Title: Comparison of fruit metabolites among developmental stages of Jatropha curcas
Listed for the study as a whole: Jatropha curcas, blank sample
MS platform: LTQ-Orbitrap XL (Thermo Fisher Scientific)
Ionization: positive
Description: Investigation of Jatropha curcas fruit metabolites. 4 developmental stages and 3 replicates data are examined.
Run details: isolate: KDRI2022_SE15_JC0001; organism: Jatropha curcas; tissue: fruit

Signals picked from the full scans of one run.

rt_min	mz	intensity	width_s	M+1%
7.00	385.092	2.6e5	9	-
7.00	355.081	2.1e5	7	-
7.00	372.150	1.2e5	7	-
7.00	164.055	1.2e5	7	-
7.00	195.087	1.2e5	8	-
7.00	395.166	1.1e5	7	-
7.00	336.140	9.4e4	8	-
7.00	318.130	7.9e4	9	-
7.03	222.061	7.0e5	8	-
7.03	117.055	4.1e5	8	-
7.03	624.234	3.7e5	10	24
7.03	219.026	3.6e5	8	-
7.03	133.050	2.5e5	7	-
7.03	351.069	2.3e5	10	-
7.03	162.076	2.3e5	13	-
7.03	151.060	2.3e5	7	-
7.03	338.108	2.1e5	8	-
7.03	270.118	2.1e5	16	-
7.03	278.087	1.9e5	7	-
7.03	490.176	1.8e5	10	-
7.03	645.165	1.5e5	15	-
7.03	404.140	1.3e5	7	-
7.03	203.053	1.1e5	12	-
7.03	236.149	9.2e4	7	-
7.06	230.990	6.7e5	7	-
7.06	188.067	4.7e5	7	-
7.06	777.206	4.4e5	8	31
7.06	295.102	2.7e5	10	-
7.06	522.203	2.7e5	8	-
7.06	543.132	2.1e5	10	-
7.06	343.123	2.0e5	8	-
7.06	344.155	1.8e5	13	-
7.06	589.197	1.4e5	10	-
7.06	721.240	1.3e5	8	-
7.06	308.097	1.2e5	7	-
7.06	313.113	9.4e4	12	-
7.09	475.166	7.3e5	8	-
7.09	377.048	6.9e5	8	11
7.09	153.076	5.4e5	7	-
7.09	492.192	5.2e5	7	-
7.09	607.208	5.0e5	10	23
7.09	315.129	4.8e5	7	-
7.09	381.139	4.7e5	8	-
7.09	464.197	4.6e5	7	-
7.09	316.160	4.2e5	7	-
7.09	321.082	4.1e5	8	-
7.09	217.118	3.9e5	7	-
7.09	118.050	3.7e5	8	-
7.09	285.118	3.2e5	8	-
7.09	325.113	3.0e5	10	-
7.09	299.134	2.9e5	12	-
7.09	739.250	2.5e5	10	-
7.09	191.055	2.4e5	8	-
7.09	325.043	2.4e5	8	-
7.09	365.155	2.2e5	12	-
7.09	145.061	2.2e5	10	-
7.09	348.140	2.1e5	10	-
7.09	124.039	2.0e5	10	-
7.09	485.127	1.9e5	7	-
7.09	130.602	1.7e5	8	-
7.09	149.081	1.6e5	8	-
7.09	513.122	1.6e5	7	-
7.09	276.119	1.5e5	10	-
7.09	337.089	1.1e5	13	-
7.09	303.071	1.1e5	6	-
7.09	457.155	1.0e5	8	-
7.09	740.244	9.4e4	8	-
7.09	361.074	8.3e4	7	-
7.09	918.330	8.1e4	18	-
7.11	291.130	6.9e5	6	-
7.11	112.051	6.8e5	6	-
7.11	310.150	6.4e5	6	-
7.11	203.103	6.0e5	6	-
7.11	457.193	5.8e5	6	-
7.11	177.039	5.3e5	6	-
7.11	725.235	5.1e5	6	-
7.11	178.107	4.8e5	8	-
7.11	340.124	4.7e5	8	-
7.11	219.086	4.3e5	5	-
7.11	170.056	4.1e5	6	-
7.11	263.124	3.9e5	6	-
7.11	204.123	3.8e5	6	-
7.11	339.092	3.7e5	8	-
7.11	189.051	3.7e5	6	-
7.11	301.145	3.5e5	6	-
7.11	283.102	3.4e5	5	-
7.11	165.076	3.4e5	6	-
7.11	246.145	3.3e5	5	-
7.11	160.061	3.1e5	6	-
7.11	321.058	2.8e5	10	-
7.11	368.155	2.7e5	6	-
7.11	277.103	2.6e5	10	-
7.11	230.114	2.4e5	6	-
7.11	187.108	2.2e5	8	-
7.11	150.077	2.2e5	8	-
7.11	164.092	2.1e5	11	-
7.11	662.214	2.1e5	8	-
7.11	200.139	2.0e5	10	-
7.11	269.123	1.8e5	6	-
7.11	286.150	1.8e5	6	-
7.11	336.165	1.8e5	5	-
7.11	742.262	1.7e5	8	-
7.11	275.070	1.7e5	10	-
7.11	222.097	1.6e5	6	-
7.11	326.108	1.6e5	10	-
7.11	219.098	1.5e5	8	-
7.11	459.208	1.5e5	6	-
7.11	177.076	1.4e5	6	-
7.11	323.097	1.3e5	6	-
7.11	391.146	1.3e5	6	-
7.11	175.060	1.3e5	10	-
7.11	212.113	1.2e5	21	-
7.11	178.071	1.2e5	8	-
7.11	178.053	1.2e5	6	-
7.11	233.042	1.2e5	8	-
7.11	161.044	1.1e5	10	-
7.11	292.150	1.0e5	11	-
7.11	197.048	1.0e5	5	-
7.11	107.070	9.2e4	8	-
7.11	103.039	9.1e4	11	-
7.11	392.130	8.3e4	6	-
7.11	334.124	8.2e4	6	-
7.11	262.140	8.2e4	8	-
7.11	225.097	8.2e4	6	-
7.14	233.113	4.6e5	6	-
7.14	173.092	3.1e5	5	-
7.14	112.087	3.0e5	5	-
7.14	310.666	3.0e5	6	-
7.14	174.113	2.9e5	10	-
7.14	646.257	2.9e5	6	31
7.14	192.123	2.7e5	8	-
7.14	448.131	2.3e5	6	-
7.14	514.214	2.1e5	6	-
7.14	189.123	1.9e5	8	-
7.14	290.135	1.8e5	8	-
7.14	142.086	1.8e5	8	-
7.14	589.235	1.5e5	5	-
7.14	354.140	1.0e5	8	-
7.14	760.300	9.3e4	11	-
7.14	320.145	8.8e4	10	-
7.14	360.140	8.6e4	8	-
7.17	476.126	7.3e5	8	10
7.17	148.060	4.7e5	11	-
7.17	220.118	4.1e5	10	-
7.17	188.092	2.2e5	11	-
7.17	400.181	2.1e5	8	-
7.17	476.628	2.0e5	6	36
7.17	135.029	1.7e5	10	-
7.17	239.113	1.7e5	8	-
7.17	676.205	1.3e5	8	-
7.17	346.124	1.3e5	8	-
7.17	256.139	1.3e5	15	-
7.17	244.129	1.2e5	11	-
7.17	468.128	8.9e4	8	-
7.17	144.105	8.4e4	18	-
7.19	342.139	3.8e5	10	15
7.19	162.112	3.3e5	15	-
7.19	456.171	2.8e5	8	-
7.19	278.572	1.7e5	10	-
7.19	206.139	1.3e5	11	-
7.19	262.092	1.1e5	8	-
7.19	119.083	1.1e5	8	-
7.19	310.113	1.0e5	6	-
7.19	356.191	9.3e4	6	-
7.19	298.150	8.6e4	8	-
7.22	287.196	4.3e5	8	14
7.22	118.088	3.1e5	8	-
7.22	168.066	2.5e5	10	-
7.22	144.104	1.4e5	10	-
7.22	356.155	9.5e4	8	-
7.22	400.342	8.3e4	6	-
7.25	118.082	1.1e5	8	-
7.25	156.077	1.0e5	11	-
7.27	332.134	6.7e5	13	15
7.27	263.087	2.8e5	12	-
7.27	350.181	2.5e5	13	14
7.27	162.040	2.2e5	10	-
7.27	307.095	1.6e5	8	-
7.30	231.098	4.3e5	12	8
7.30	291.020	2.6e5	26	14
7.30	172.985	1.9e5	18	-
7.30	386.073	1.0e5	15	-
7.33	248.982	3.4e5	52	-
7.33	360.150	1.3e5	46	-
7.36	187.108	2.3e5	14	-
7.36	309.040	9.1e4	52	-
7.39	189.123	2.4e5	14	6
7.39	190.071	1.0e5	18	-
7.41	172.060	3.1e5	18	8
7.44	247.129	3.8e5	14	13
7.44	139.050	3.0e5	11	-
7.47	305.008	1.6e5	18	-
7.50	314.144	1.1e5	36	-
7.50	365.029	8.4e4	39	-
7.53	270.118	1.4e5	40	-
7.57	339.050	1.6e5	56	-
7.57	222.097	1.5e5	35	-
7.78	229.975	1.3e5	56	-
7.81	473.071	1.4e5	50	-
7.84	427.030	1.2e5	26	-
7.84	189.087	9.8e4	22	-
7.84	146.013	9.2e4	28	-
7.84	441.019	8.0e4	52	-
7.87	154.002	3.7e5	28	10
7.87	221.013	1.2e5	15	-
7.87	322.969	1.1e5	33	-
7.87	306.997	1.0e5	53	-
7.87	593.272	9.9e4	39	-
7.90	107.505	8.0e4	37	-
7.96	103.112	6.9e5	47	-
7.96	351.014	2.2e5	33	-
7.99	204.992	4.4e5	46	5
7.99	265.050	1.4e5	43	-
8.03	300.129	1.4e5	26	-
8.03	134.063	1.2e5	144	-
8.03	1139.652	9.9e4	91	-
8.09	150.058	6.8e5	10	-
8.22	130.008	1.2e5	52	-
8.25	133.032	1.7e5	9	-
8.28	158.003	7.4e5	60	-
8.28	218.060	8.8e4	52	-
8.28	235.184	8.1e4	24	-
8.31	177.034	2.7e5	47	-
8.31	201.993	2.0e5	56	-
8.31	818.913	1.7e5	104	-
8.31	221.023	1.0e5	50	-
8.34	130.086	4.9e5	67	-
8.34	133.032	2.7e5	35	-
8.37	152.054	1.6e5	42	-
8.37	104.053	1.1e5	42	-
8.46	242.990	3.8e5	30	9
8.46	187.024	3.2e5	28	11
8.46	169.013	1.5e5	26	-
8.46	227.016	1.4e5	32	-
8.46	354.085	1.3e5	22	-
8.46	134.987	1.3e5	51	-
8.49	103.112	7.3e5	37	-
8.49	265.091	6.4e5	26	10
8.49	205.034	1.2e5	28	-
8.49	756.276	9.5e4	24	34
8.49	141.958	8.5e4	56	-
8.49	812.419	8.4e4	108	-
8.49	372.545	8.4e4	17	-
8.52	136.062	4.6e5	17	-
8.52	1118.722	1.7e5	99	-
8.52	170.081	1.4e5	33	-
8.56	113.023	8.7e4	26	-
8.65	136.062	5.7e5	11	5
8.65	244.092	3.1e5	17	10
8.65	117.054	2.7e5	11	-
8.65	215.139	1.1e5	35	-
8.65	193.070	9.7e4	18	-
8.68	205.029	1.7e5	15	-
8.68	256.081	1.1e5	19	-
8.68	293.081	9.7e4	15	-
8.68	112.050	8.7e4	17	-
8.71	328.321	8.9e4	99	-
8.74	351.050	3.5e5	17	11
8.74	173.056	8.9e4	22	-
8.77	397.055	7.9e4	17	-
8.81	175.024	4.2e5	9	-
8.81	307.024	8.1e4	13	-
8.84	257.132	1.2e5	27	-
8.84	146.053	8.4e4	51	-
8.92	129.018	1.4e5	9	-
8.95	906.428	1.3e5	34	76
8.98	219.134	7.9e4	21	-
9.01	601.046	7.1e5	21	22
9.01	129.018	2.4e5	14	-
9.01	599.057	2.3e5	19	28
9.01	500.048	1.9e5	16	39
9.01	423.017	1.8e5	19	-
9.01	615.035	1.4e5	26	18
9.01	210.056	1.2e5	19	-
9.01	807.062	9.4e4	21	-
9.04	308.021	6.1e5	23	23
9.04	147.029	6.0e5	16	5
9.04	402.088	4.7e5	16	11
9.04	385.061	4.7e5	16	14
9.04	407.043	4.2e5	19	11
9.04	404.034	3.9e5	18	27
9.04	438.980	2.8e5	26	13
9.04	238.092	2.0e5	36	-
9.04	157.013	1.9e5	18	-
9.04	793.073	1.6e5	16	24
9.04	437.972	1.5e5	28	-
9.04	621.052	1.2e5	18	19
9.04	791.084	8.5e4	14	-
9.07	631.007	1.3e5	19	24
9.07	210.065	1.2e5	25	-
9.07	187.126	8.9e4	1680	-
9.10	786.142	9.2e4	14	35
9.13	188.128	5.7e5	21	9
9.16	407.030	1.5e5	28	-
9.16	210.057	1.2e5	19	-
9.19	212.008	2.8e5	36	16
9.19	157.021	1.1e5	51	-
9.19	250.038	8.7e4	30	-
9.22	130.097	2.8e5	16	-
9.22	323.055	2.0e5	29	-
9.22	306.987	1.2e5	31	-
9.22	193.070	1.1e5	21	-
9.22	136.507	1.1e5	29	-
9.25	145.068	1.4e5	618	-
9.28	262.998	7.7e5	29	-
9.28	145.513	7.9e4	27	-
9.31	287.980	1.1e5	49	-
9.31	144.104	9.3e4	11	-
9.34	130.086	6.3e5	18	8
9.34	309.021	1.3e5	22	-
9.40	103.112	7.5e5	36	-
9.40	756.276	9.5e4	25	-
9.40	281.008	8.8e4	34	-
9.43	1119.725	1.2e5	22	-
9.43	551.853	9.9e4	13	-
9.43	612.607	8.0e4	23	95
9.46	158.003	7.6e5	25	4
9.46	283.263	5.6e5	600	-
9.46	177.034	3.0e5	22	-
9.46	201.992	1.1e5	26	-
9.46	141.958	9.4e4	25	-
9.49	134.987	1.4e5	22	-
9.49	130.008	9.7e4	25	-
9.49	328.321	9.1e4	27	-
9.49	155.107	8.1e4	132	-
9.53	146.092	8.2e5	7	-
9.53	136.060	7.8e5	12	-
9.53	241.216	1.6e5	471	-
9.53	624.234	1.4e5	7	-
9.56	356.118	3.1e5	7	-
9.56	219.134	2.0e5	9	-
9.56	177.039	1.8e5	7	-
9.56	193.071	1.5e5	90	-
9.56	339.092	1.3e5	9	-
9.56	607.208	1.3e5	11	22
9.56	133.032	1.2e5	5	-
9.59	348.070	8.0e5	7	10
9.59	135.065	4.9e5	5	-
9.59	457.193	2.9e5	7	-
9.59	222.097	2.8e5	8	-
9.59	725.235	2.4e5	5	-
9.59	256.139	2.4e5	8	-
9.59	144.605	2.2e5	8	-
9.59	239.112	2.2e5	8	-
9.59	291.130	2.2e5	7	-
9.59	742.261	1.6e5	5	-
9.59	286.149	1.1e5	8	-
9.59	522.203	9.4e4	8	-
9.59	269.123	9.1e4	10	-
9.61	218.102	8.2e5	7	-
9.61	332.562	8.1e5	7	26
9.61	168.066	7.1e5	7	-
9.61	247.129	7.0e5	7	-
9.61	117.055	6.2e5	8	-
9.61	104.053	6.0e5	7	-
9.61	189.123	5.4e5	7	-
9.61	351.050	4.5e5	7	-
9.61	175.108	3.1e5	7	-
9.61	162.112	2.8e5	8	-
9.61	231.097	2.7e5	7	-
9.61	220.118	1.7e5	7	-
9.61	514.214	1.7e5	7	-
9.61	263.087	1.6e5	7	-
9.61	244.129	1.4e5	7	-
9.61	147.065	1.3e5	12	-
9.61	206.139	1.2e5	8	-
9.61	205.029	1.2e5	7	-
9.61	152.071	1.1e5	5	-
9.61	151.058	1.0e5	5	-
9.61	148.097	8.1e4	8	-
9.61	181.126	8.0e4	7	-
9.64	301.145	4.3e5	7	27
9.64	187.108	3.9e5	8	-
9.64	124.039	3.4e5	8	-
9.64	142.086	1.4e5	7	-
9.64	342.085	1.4e5	8	-
9.64	589.235	9.0e4	7	-
9.64	250.038	8.8e4	17	-
9.64	113.035	8.6e4	7	-
9.67	187.024	4.4e5	8	-
9.67	139.050	3.7e5	7	-
9.67	350.181	2.1e5	7	-
9.67	242.990	2.1e5	7	-
9.67	169.013	2.1e5	8	-
9.67	328.089	1.8e5	10	-
9.67	113.023	1.4e5	8	-
9.67	205.034	1.3e5	7	-
9.67	314.021	1.2e5	7	-
9.67	227.016	9.3e4	5	-
9.67	333.082	9.3e4	7	-
9.67	246.145	9.2e4	7	-
9.69	129.018	2.5e5	7	-
9.69	173.056	1.5e5	7	-
9.72	601.046	7.0e5	12	20
9.72	147.029	5.4e5	10	4
9.72	385.061	5.2e5	10	12
9.72	402.088	4.2e5	10	13
9.72	404.035	3.4e5	10	34
9.72	407.043	3.4e5	12	14
9.72	500.048	2.4e5	9	-
